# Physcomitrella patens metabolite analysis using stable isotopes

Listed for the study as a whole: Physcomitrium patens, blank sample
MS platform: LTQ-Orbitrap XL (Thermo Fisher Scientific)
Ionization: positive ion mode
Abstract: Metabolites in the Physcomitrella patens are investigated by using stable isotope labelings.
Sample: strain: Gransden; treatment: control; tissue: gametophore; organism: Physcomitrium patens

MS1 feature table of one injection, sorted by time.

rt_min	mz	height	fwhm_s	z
6.68	538.180	7.5e5	15	1
6.68	329.138	6.3e5	8	-
6.68	417.136	3.3e5	8	-
6.68	187.108	2.5e5	10	-
6.68	862.285	2.2e5	8	1
6.68	236.113	2.1e5	8	-
6.68	547.235	1.6e5	10	-
6.68	879.313	1.3e5	7	-
6.71	684.256	5.0e5	14	1
6.71	134.081	4.9e5	8	-
6.71	520.170	2.8e5	12	1
6.71	705.185	1.4e5	18	1
6.71	733.262	1.4e5	8	-
6.74	391.146	5.4e5	8	1
6.74	1044.383	5.3e5	24	1
6.74	319.114	4.8e5	9	1
6.74	186.076	4.4e5	9	-
6.74	717.260	3.4e5	10	1
6.74	400.139	2.4e5	10	-
6.74	353.156	2.3e5	9	-
6.74	546.203	2.0e5	7	-
6.74	1059.377	1.6e5	10	1
6.77	269.153	5.7e5	9	-
6.77	543.132	4.7e5	11	1
6.77	1026.373	4.4e5	11	1
6.77	550.234	4.3e5	7	1
6.77	1206.436	3.6e5	9	1
6.77	885.249	2.6e5	9	1
6.77	587.230	2.4e5	9	-
6.77	501.168	1.9e5	12	-
6.77	892.351	1.5e5	7	-
6.77	1189.407	1.4e5	9	1
6.77	329.084	1.4e5	7	-
6.80	847.293	6.3e5	9	1
6.80	1009.346	3.2e5	11	1
6.80	242.087	2.2e5	9	-
6.80	178.107	2.1e5	12	-
6.80	134.027	2.0e5	9	-
6.80	270.118	1.8e5	9	-
6.80	263.016	1.6e5	9	-
